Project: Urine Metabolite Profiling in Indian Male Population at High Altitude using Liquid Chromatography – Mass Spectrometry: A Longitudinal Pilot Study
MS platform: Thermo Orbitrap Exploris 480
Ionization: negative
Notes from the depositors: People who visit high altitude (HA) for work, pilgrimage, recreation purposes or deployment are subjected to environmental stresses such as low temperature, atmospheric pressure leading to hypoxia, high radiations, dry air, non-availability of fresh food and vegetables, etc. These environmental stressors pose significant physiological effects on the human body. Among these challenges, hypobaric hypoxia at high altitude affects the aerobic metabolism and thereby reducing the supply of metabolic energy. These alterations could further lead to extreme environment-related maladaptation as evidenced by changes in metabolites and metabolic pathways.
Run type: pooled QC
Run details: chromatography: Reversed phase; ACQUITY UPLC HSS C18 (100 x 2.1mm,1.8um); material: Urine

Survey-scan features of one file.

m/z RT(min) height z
360.140 4.10 4.0e6 -
737.153 4.10 3.0e6 -
379.063 4.10 2.8e6 -
547.075 4.10 2.7e6 -
391.123 4.10 2.5e6 -
271.129 4.11 1.3e7 1
184.061 4.11 7.7e6 -
632.127 4.11 4.8e6 -
401.107 4.11 4.0e6 1
658.233 4.11 4.0e6 -
445.097 4.11 2.8e6 -
257.102 4.11 2.2e6 -
346.091 4.13 8.8e6 -
607.096 4.13 8.6e6 1
161.081 4.13 4.4e6 -
597.057 4.13 4.2e6 -
619.095 4.13 2.9e6 1
348.088 4.13 2.7e6 -
517.057 4.13 2.7e6 -
685.155 4.13 2.3e6 -
316.150 4.13 2.1e6 -
327.065 4.15 1.2e7 -
304.012 4.15 1.0e7 -
137.024 4.15 7.1e6 -
198.022 4.15 5.7e6 -
577.078 4.15 5.4e6 -
171.066 4.15 4.5e6 -
232.028 4.15 4.1e6 -
560.129 4.15 3.9e6 -
572.129 4.15 3.6e6 -
127.076 4.15 3.5e6 -
545.052 4.15 3.1e6 -
159.012 4.15 2.2e6 -
332.145 4.15 2.1e6 -
299.033 4.16 1.9e7 1
143.071 4.16 6.1e6 -
234.991 4.16 4.9e6 -
693.221 4.16 3.3e6 -
277.128 4.16 3.0e6 -
335.043 4.18 1.7e7 1
355.066 4.18 1.0e7 1
188.092 4.18 9.7e6 1
354.082 4.18 6.0e6 -
389.107 4.18 5.9e6 -
305.080 4.18 4.7e6 -
131.071 4.18 4.4e6 -
319.139 4.18 3.7e6 -
740.189 4.18 2.3e6 -
393.139 4.20 9.3e6 1
754.204 4.20 8.3e6 -
457.156 4.20 6.0e6 -
480.066 4.20 4.9e6 -
415.123 4.20 4.5e6 -
373.076 4.20 4.1e6 1
425.038 4.20 3.5e6 -
116.035 4.20 3.4e6 -
203.055 4.20 2.9e6 -
279.108 4.20 2.2e6 -
126.031 4.21 1.2e7 -
275.113 4.21 1.1e7 1
487.101 4.21 8.0e6 1
407.028 4.21 7.4e6 -
577.152 4.21 6.6e6 -
101.061 4.21 6.4e6 -
275.022 4.21 5.5e6 -
371.084 4.21 5.0e6 -
173.081 4.21 4.8e6 -
245.139 4.21 3.9e6 -
187.097 4.21 3.8e6 -
207.077 4.21 3.6e6 -
265.082 4.21 3.3e6 -
342.129 4.21 3.2e6 -
394.134 4.21 2.8e6 -
295.139 4.21 2.5e6 -
407.192 4.21 2.3e6 -
229.119 4.23 1.4e7 1
566.150 4.23 1.0e7 -
392.097 4.23 9.1e6 1
366.129 4.23 6.5e6 -
302.124 4.23 6.4e6 -
361.149 4.23 4.8e6 -
403.123 4.23 3.8e6 -
387.092 4.23 3.6e6 -
493.156 4.23 3.5e6 -
311.087 4.23 3.4e6 -
195.040 4.23 3.4e6 -
398.144 4.23 3.4e6 -
383.145 4.23 3.4e6 -
472.090 4.23 3.1e6 -
295.165 4.23 3.1e6 -
276.090 4.23 2.2e6 -
175.061 4.23 2.2e6 -
399.092 4.25 1.3e7 -
264.090 4.25 1.1e7 -
366.082 4.25 9.7e6 1
269.113 4.25 9.2e6 -
508.144 4.25 7.7e6 -
357.075 4.25 4.2e6 -
556.202 4.25 4.1e6 -
368.097 4.25 4.1e6 -
373.113 4.25 3.9e6 -
411.080 4.25 3.8e6 -
412.160 4.25 3.6e6 -
363.092 4.25 3.4e6 -
313.092 4.25 2.9e6 -
440.166 4.25 2.7e6 -
219.087 4.25 2.6e6 -
240.050 4.25 2.1e6 -
279.098 4.26 1.9e7 1
570.181 4.26 1.4e7 1
141.055 4.26 9.9e6 -
474.150 4.26 7.5e6 1
448.171 4.26 6.1e6 -
210.040 4.26 3.3e6 -
563.150 4.26 3.1e6 -
357.118 4.26 2.2e6 -
300.071 4.28 1.1e7 1
234.973 4.28 8.9e6 -
233.102 4.28 8.4e6 1
153.019 4.28 7.4e6 -
455.075 4.28 5.3e6 -
197.045 4.28 4.5e6 -
423.049 4.28 4.0e6 -
540.128 4.28 3.6e6 -
127.015 4.28 3.5e6 -
148.040 4.28 3.2e6 -
489.026 4.28 3.1e6 -
636.159 4.28 2.8e6 -
680.185 4.28 2.5e6 -
175.097 4.30 8.7e6 -
297.108 4.30 7.9e6 -
377.144 4.30 7.9e6 1
219.050 4.30 6.2e6 1
395.028 4.30 5.8e6 1
207.033 4.30 5.1e6 -
371.054 4.30 4.8e6 -
243.134 4.30 4.8e6 -
521.052 4.30 4.7e6 -
180.066 4.30 4.6e6 -
368.010 4.30 4.4e6 -
165.043 4.30 3.9e6 -
261.022 4.30 3.0e6 -
524.016 4.30 2.3e6 -
185.045 4.30 2.1e6 -
181.991 4.31 1.7e7 1
335.043 4.31 1.4e7 1
123.045 4.31 1.1e7 1
563.164 4.31 6.2e6 -
354.118 4.31 4.2e6 -
768.139 4.31 2.5e6 -
209.045 4.31 2.5e6 -
459.045 4.33 1.1e7 -
151.040 4.33 1.1e7 -
246.080 4.33 7.0e6 -
424.055 4.33 5.6e6 -
247.990 4.33 3.9e6 -
473.060 4.33 3.3e6 -
539.099 4.33 3.1e6 -
196.049 4.33 2.8e6 -
180.028 4.33 2.8e6 -
136.016 4.33 2.6e6 -
523.130 4.35 1.9e7 -
474.128 4.35 1.6e7 -
193.035 4.35 1.5e7 -
356.097 4.35 6.9e6 -
371.097 4.35 4.6e6 1
167.034 4.35 4.5e6 -
581.211 4.35 3.9e6 -
285.145 4.35 3.1e6 -
526.068 4.35 2.5e6 -
550.133 4.35 2.1e6 -
539.125 4.37 1.4e7 -
127.040 4.37 8.3e6 -
478.105 4.37 4.9e6 -
671.145 4.37 4.7e6 -
162.023 4.37 4.5e6 -
169.050 4.37 3.8e6 -
463.146 4.37 3.3e6 -
108.045 4.37 2.4e6 -
129.055 4.38 1.5e7 1
245.113 4.38 1.2e7 1
186.981 4.38 1.1e7 -
328.066 4.38 8.7e6 1
172.097 4.38 7.7e6 -
258.007 4.38 7.0e6 -
275.113 4.38 7.0e6 -
357.081 4.38 4.8e6 -
216.087 4.38 4.6e6 -
125.024 4.38 4.4e6 -
610.125 4.38 2.7e6 -
530.045 4.38 2.6e6 -
668.145 4.40 1.7e7 1
626.120 4.40 1.3e7 1
212.002 4.40 1.2e7 1
687.139 4.40 1.1e7 -
175.024 4.40 1.0e7 -
545.059 4.40 5.3e6 -
247.082 4.40 4.7e6 -
389.108 4.40 4.6e6 -
291.995 4.40 4.5e6 -
